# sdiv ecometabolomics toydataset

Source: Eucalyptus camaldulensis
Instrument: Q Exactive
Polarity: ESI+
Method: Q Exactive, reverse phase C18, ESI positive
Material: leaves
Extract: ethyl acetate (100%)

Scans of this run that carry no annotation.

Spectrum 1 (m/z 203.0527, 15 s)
TOP [above 70% of base peak]: 203.0527. MID [10-30%]: 61.0116 150.9511 168.9618. LOW [below 10%]: 62.0194 72.9376 73.0855 86.0971 90.9484 133.9489 134.9194 134.9567 136.9350 151.9588 152.9664 165.9385 178.9462 196.9569.

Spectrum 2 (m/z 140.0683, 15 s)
TOP [above 70% of base peak]: 79.0220. HIGH [30-70%]: 61.0116 63.9986. MID [10-30%]: 62.9908 74.0973 110.0080 118.0021 118.9996 131.9950 140.0682. LOW [below 10%]: 62.0192 65.0064 82.0090 88.0006 97.0060 109.0110 118.0161 132.9997.

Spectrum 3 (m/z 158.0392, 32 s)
TOP [above 70% of base peak]: 79.0220. HIGH [30-70%]: 80.0254. MID [10-30%]: 80.0213 116.0056. LOW [below 10%]: 63.9987.

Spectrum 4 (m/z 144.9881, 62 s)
TOP [above 70% of base peak]: 62.0194 79.0220 123.9917. HIGH [30-70%]: 114.9865 134.9200. MID [10-30%]: 122.0195. LOW [below 10%]: 61.0116 63.9986 70.9585 72.9377 90.9481 100.0762 116.9095 121.9665.

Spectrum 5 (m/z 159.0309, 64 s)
TOP [above 70% of base peak]: 79.0219 81.0176. MID [10-30%]: 116.0055. LOW [below 10%]: 55.9353 117.0033 128.9508 135.9453 146.9612 153.9557.

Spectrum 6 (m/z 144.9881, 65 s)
TOP [above 70% of base peak]: 62.0194 79.0220 123.9917. HIGH [30-70%]: 114.9865 134.9200. MID [10-30%]: 122.0195. LOW [below 10%]: 61.0116 63.9985 70.9586 71.9300 72.9379 90.9482 100.0763 100.1124 116.9099 121.9665.

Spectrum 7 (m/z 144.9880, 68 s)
TOP [above 70% of base peak]: 62.0193 79.0219 123.9916. HIGH [30-70%]: 114.9864 134.9198. MID [10-30%]: 100.0762 121.9663 122.0195. LOW [below 10%]: 61.0115 63.9984 70.9585 72.9377 90.9480 116.9094.

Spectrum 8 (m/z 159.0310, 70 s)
TOP [above 70% of base peak]: 79.0219 81.0176. MID [10-30%]: 55.9353 116.0054 128.9507. LOW [below 10%]: 63.9985 72.9378 117.0032 135.9452 146.9612 153.9557.
